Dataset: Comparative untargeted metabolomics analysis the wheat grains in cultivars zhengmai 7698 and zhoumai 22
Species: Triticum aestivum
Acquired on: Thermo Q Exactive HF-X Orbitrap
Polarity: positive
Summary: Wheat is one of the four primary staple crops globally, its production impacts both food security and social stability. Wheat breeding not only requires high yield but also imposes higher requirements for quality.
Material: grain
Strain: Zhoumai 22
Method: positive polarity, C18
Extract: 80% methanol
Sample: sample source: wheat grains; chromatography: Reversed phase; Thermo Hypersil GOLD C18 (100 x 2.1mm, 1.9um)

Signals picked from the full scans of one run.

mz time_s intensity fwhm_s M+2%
462.2512 646 5.4e6 8 -
803.5365 647 1.9e7 16 -
348.2658 647 1.2e7 12 -
740.5649 647 8.9e6 12 -
535.3964 647 4.0e6 6 -
550.3872 648 1.2e7 7 -
356.9097 648 5.2e6 37 -
332.2733 648 2.4e7 4 -
310.2934 648 1.3e7 5 -
572.3689 648 1.3e7 7 -
815.5279 648 8.0e6 8 -
301.0755 648 6.7e6 62 -
227.1254 648 5.7e6 97 -
310.2642 648 4.3e6 9 -
333.2768 649 1.3e7 5 -
736.6085 649 3.9e6 14 -
601.4439 649 1.2e7 6 -
397.3469 650 9.4e6 7 -
625.3819 650 8.2e6 8 -
835.5544 650 5.4e6 6 -
659.4497 650 5.4e6 15 -
437.1924 650 4.4e6 12 -
816.5319 650 4.1e6 8 -
419.3282 650 1.4e7 7 -
315.2271 650 7.0e6 5 -
870.5229 650 6.2e6 12 -
977.5808 650 5.6e6 14 -
956.6668 650 4.6e6 6 -
451.2022 650 3.8e6 5 -
662.4684 650 3.7e6 9 -
495.2997 652 2.1e7 5 -
881.5127 652 1.3e7 27 -
473.3179 652 4.9e6 5 -
837.6576 652 1.1e7 28 -
353.2430 652 1.1e7 5 -
413.3051 652 1.1e7 5 -
661.4646 652 9.6e6 9 -
761.4896 652 7.5e6 17 -
643.4557 652 6.9e6 9 -
994.7386 652 6.2e6 12 -
979.5946 652 4.1e6 6 -
617.4747 653 6.9e6 5 -
351.2872 653 4.2e6 6 -
949.5000 653 3.8e6 27 -
407.3133 654 2.2e7 5 -
760.4864 654 1.8e7 18 -
435.3226 654 6.6e6 10 -
463.3548 654 4.5e6 5 -
317.2452 655 9.9e6 4 -
647.1658 655 9.7e6 6 37
584.5014 655 9.5e6 10 -
409.3296 655 9.1e6 4 23
631.4691 655 6.4e6 8 -
838.6618 655 6.3e6 29 -
427.3572 655 2.1e7 6 -
613.4805 655 1.5e7 12 -
451.3187 655 9.4e6 5 -
792.5962 655 7.7e6 11 -
617.1191 655 4.3e6 6 38
481.3655 655 3.7e6 5 -
775.5326 656 6.8e6 10 -
501.3551 656 4.5e6 5 -
671.4856 657 2.7e7 5 10
909.7161 657 2.0e7 21 -
1277.9433 657 1.5e7 8 42
916.7083 657 1.4e7 42 -
995.7426 657 4.3e6 15 -
405.3728 658 2.5e7 7 -
828.4740 658 3.7e6 18 -
647.4493 658 1.0e7 5 -
1281.9728 658 6.1e6 9 -
256.0793 658 6.1e6 98 -
423.3253 658 4.4e6 5 -
358.3080 659 1.9e7 5 -
1125.7644 659 1.1e7 5 25
294.9389 659 1.1e7 38 -
708.5125 659 1.0e7 9 -
685.3653 659 8.0e6 11 -
685.4904 659 7.4e6 8 -
770.8507 659 6.9e6 33 -
298.3105 659 4.8e6 4 -
320.2926 659 4.4e6 5 -
336.3260 659 5.5e6 6 -
383.2300 659 5.5e6 8 -
681.4835 659 4.1e6 9 -
753.4230 660 2.8e7 8 13
430.9139 660 2.4e7 36 -
359.2920 660 1.1e7 5 -
495.2658 660 8.1e6 9 -
670.4117 660 7.7e6 9 -
669.4702 660 6.0e6 11 -
365.3025 660 5.7e6 5 -
615.4219 660 4.1e6 5 -
738.5042 660 2.6e7 19 -
933.7156 660 1.7e7 43 -
859.5306 660 1.6e7 26 -
551.3283 660 1.4e7 9 -
1342.9275 660 1.0e7 6 36
577.5192 660 8.7e6 42 -
852.4743 660 7.4e6 11 -
